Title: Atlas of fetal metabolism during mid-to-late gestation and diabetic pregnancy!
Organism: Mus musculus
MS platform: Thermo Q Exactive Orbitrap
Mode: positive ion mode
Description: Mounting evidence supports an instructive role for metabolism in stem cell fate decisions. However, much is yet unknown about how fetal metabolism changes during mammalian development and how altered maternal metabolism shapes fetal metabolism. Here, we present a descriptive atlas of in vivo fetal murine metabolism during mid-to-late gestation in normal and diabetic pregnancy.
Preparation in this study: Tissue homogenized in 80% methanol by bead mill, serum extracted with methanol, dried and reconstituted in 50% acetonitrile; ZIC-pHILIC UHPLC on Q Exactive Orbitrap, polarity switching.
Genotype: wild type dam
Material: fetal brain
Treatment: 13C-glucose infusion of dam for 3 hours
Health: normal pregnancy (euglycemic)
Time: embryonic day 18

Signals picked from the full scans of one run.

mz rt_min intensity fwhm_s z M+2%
201.159 18.43 5.5e3 69 - -
174.148 18.43 5.3e3 86 - -
682.822 18.49 2.0e4 10 - -
724.812 18.49 1.8e4 14 - -
640.830 18.49 1.8e4 14 - -
766.803 18.49 1.7e4 17 - -
808.794 18.49 1.5e4 14 - -
128.948 18.49 1.4e4 21 - -
850.785 18.49 1.4e4 21 - -
819.784 18.49 1.4e4 14 - -
892.777 18.49 1.4e4 14 - -
735.802 18.49 1.3e4 14 - -
693.812 18.49 1.2e4 17 - -
598.840 18.49 1.2e4 14 - -
651.821 18.49 1.0e4 14 - -
861.775 18.49 8.8e3 21 - -
118.090 18.49 5.2e3 31 - -
648.818 18.54 2.9e4 14 - -
564.836 18.54 2.8e4 14 - -
732.799 18.54 2.6e4 14 - -
502.836 18.54 2.6e4 14 - -
462.818 18.54 1.9e4 14 - -
586.817 18.54 1.6e4 14 - -
626.835 18.54 1.6e4 14 - -
710.817 18.54 1.4e4 14 - -
81.017 18.54 5.3e3 38 - -
250.890 18.60 1.7e5 14 - -
312.890 18.60 8.5e4 14 - -
290.882 18.60 8.4e4 18 - -
334.872 18.60 8.2e4 18 - -
396.872 18.60 4.9e4 14 - -
542.854 18.60 4.7e4 18 - -
356.854 18.60 4.4e4 18 - -
396.846 18.60 3.1e4 14 - -
418.854 18.60 3.1e4 14 - -
186.917 18.60 2.6e4 18 - -
480.854 18.60 2.0e4 14 - -
374.890 18.60 1.9e4 14 - -
268.901 18.60 1.7e4 14 - -
224.911 18.60 1.4e4 14 - -
84.911 18.60 1.3e4 31 - -
252.888 18.60 1.1e4 14 - -
212.115 18.60 1.0e4 21 - -
144.946 18.60 9.5e3 21 - -
266.864 18.66 1.3e5 17 - -
328.864 18.66 6.5e4 17 - -
306.856 18.66 5.6e4 14 - -
350.846 18.66 5.4e4 14 - -
412.846 18.66 3.7e4 14 - -
228.909 18.66 2.7e4 21 - -
290.908 18.66 2.6e4 18 - -
268.862 18.66 1.7e4 14 - -
390.864 18.66 1.4e4 14 - -
222.916 18.66 1.3e4 14 - -
308.880 18.66 1.1e4 14 - -
202.891 18.72 4.4e4 27 - -
366.820 18.72 4.0e4 17 - -
322.830 18.72 4.0e4 17 - -
428.820 18.72 3.5e4 14 - -
574.802 18.72 3.2e4 14 - -
306.882 18.72 2.9e4 31 - -
612.757 18.72 2.4e4 10 - -
136.946 18.72 9.0e3 27 - -
228.005 18.72 8.7e3 45 - -
191.110 18.72 5.6e3 14 - -
282.838 18.78 1.3e5 27 - -
344.838 18.78 6.9e4 27 - -
590.776 18.78 3.5e4 17 - -
628.731 18.78 2.8e4 17 - -
284.836 18.78 2.7e4 27 - -
244.882 18.78 2.7e4 27 - -
728.687 18.78 2.1e4 17 - -
506.794 18.78 2.0e4 48 - -
406.838 18.78 1.9e4 27 - -
346.836 18.78 1.5e4 27 - -
528.775 18.78 1.5e4 17 - -
404.776 18.78 1.3e4 27 - -
446.791 18.78 1.2e4 48 - -
384.791 18.78 1.2e4 38 - -
690.730 18.78 1.1e4 14 - -
730.686 18.78 8.6e3 14 - -
178.902 18.78 6.9e3 14 - -
606.749 18.83 4.8e4 48 - -
444.794 18.83 4.3e4 31 - -
382.794 18.83 4.0e4 31 - -
338.804 18.83 2.9e4 27 - -
544.750 18.83 2.4e4 38 - -
608.748 18.83 1.8e4 51 - -
828.642 18.83 1.4e4 24 - -
482.750 18.83 1.1e4 44 - -
420.750 18.83 1.1e4 65 - -
160.906 18.83 1.0e4 27 - -
546.747 18.83 8.5e3 38 - -
866.595 18.83 8.4e3 34 - -
122.945 18.89 1.0e5 34 - -
80.954 18.89 3.4e4 34 - -
644.705 18.89 3.3e4 48 1 53
560.723 18.89 3.1e4 55 1 45
176.899 18.89 2.5e4 24 - -
94.939 18.89 2.4e4 20 - -
324.854 18.89 2.1e4 34 - -
176.882 18.89 2.1e4 24 - -
160.922 18.89 1.9e4 27 - -
844.616 18.89 1.8e4 41 - -
706.705 18.89 1.7e4 44 - -
160.894 18.89 1.6e4 27 - -
160.908 18.89 1.4e4 24 - -
524.766 18.89 1.4e4 58 - -
424.810 18.89 1.3e4 30 - -
806.660 18.89 1.3e4 41 - -
733.669 18.89 1.2e4 27 - -
944.573 18.89 1.2e4 41 - -
782.615 18.89 1.2e4 51 - -
94.954 18.89 1.2e4 24 - -
702.669 18.89 1.2e4 24 - -
653.691 18.89 1.1e4 27 - -
250.093 18.89 1.0e4 68 - -
222.901 18.89 9.9e3 17 - -
683.691 18.89 9.8e3 41 - -
340.802 18.89 9.7e3 17 - -
725.682 18.89 9.6e3 34 - -
582.705 18.89 9.5e3 58 - -
708.703 18.89 9.4e3 38 - -
602.713 18.89 9.3e3 34 - -
694.681 18.89 8.1e3 20 - -
633.713 18.89 7.6e3 30 - -
864.588 18.89 7.1e3 31 - -
794.636 18.89 7.0e3 24 - -
250.060 18.89 6.8e3 51 - -
621.691 18.89 6.6e3 31 - -
360.812 18.95 1.3e5 48 - -
322.856 18.95 9.4e4 31 - -
218.865 18.95 8.7e4 31 - -
140.917 18.95 8.2e4 27 - -
438.786 18.95 7.6e4 48 - -
277.093 18.95 7.0e4 79 1 16
622.723 18.95 6.4e4 61 - -
300.810 18.95 5.9e4 31 - -
660.679 18.95 4.9e4 48 1 51
398.768 18.95 4.7e4 58 - -
79.990 18.95 4.6e4 24 - -
422.812 18.95 4.3e4 44 - -
262.854 18.95 3.9e4 27 - -
362.810 18.95 3.6e4 38 - -
172.919 18.95 3.6e4 75 - -
624.721 18.95 3.2e4 58 - -
414.742 18.95 3.1e4 45 - -
462.765 18.95 3.0e4 48 - -
354.778 18.95 2.7e4 61 - -
744.660 18.95 2.6e4 48 1 46
722.678 18.95 2.4e4 51 - -
240.872 18.95 2.4e4 24 - -
860.591 18.95 1.7e4 38 - -
164.897 18.95 1.4e4 27 - -
98.926 18.95 1.4e4 27 - -
862.589 18.95 1.4e4 38 - -
245.978 18.95 1.4e4 38 - -
416.740 18.95 1.3e4 48 - -
724.678 18.95 1.3e4 38 - -
692.678 18.95 1.2e4 41 - -
356.776 18.95 1.2e4 27 - -
711.655 18.95 1.1e4 34 - -
846.615 18.95 1.1e4 41 - -
578.695 18.95 1.1e4 41 - -
351.097 18.95 1.0e4 27 - -
710.656 18.95 9.8e3 41 - -
753.646 18.95 9.6e3 17 - -
703.669 18.95 9.6e3 21 - -
778.607 18.95 9.1e3 45 - -
946.570 18.95 8.7e3 38 - -
882.571 18.95 8.7e3 34 - -
280.826 18.95 8.4e3 35 - -
898.545 18.95 8.4e3 38 - -
200.920 18.95 8.2e3 48 - -
684.690 18.95 8.0e3 24 - -
664.678 18.95 7.5e3 41 - -
124.943 18.95 7.1e3 24 - -
784.645 18.95 6.4e3 24 - -
376.786 19.00 1.4e5 48 - -
314.785 19.00 1.3e5 41 - -
238.874 19.00 1.0e5 27 - -
288.005 19.00 9.9e4 58 1 16
278.828 19.00 9.7e4 27 - -
243.979 19.00 9.0e4 41 - -
476.741 19.00 6.3e4 55 - -
460.767 19.00 6.3e4 58 - -
180.871 19.00 5.9e4 27 - -
198.922 19.00 5.9e4 61 - -
234.839 19.00 5.7e4 27 - -
638.697 19.00 5.3e4 51 - -
340.828 19.00 5.3e4 27 - -
378.783 19.00 5.1e4 51 - -
232.039 19.00 4.9e4 68 - -
538.741 19.00 4.7e4 48 - -
316.784 19.00 4.6e4 44 - -
522.768 19.00 4.1e4 55 - -
137.980 19.00 3.5e4 93 - -
640.695 19.00 2.8e4 51 1 50
478.740 19.00 2.7e4 55 - -
440.784 19.00 2.6e4 41 - -
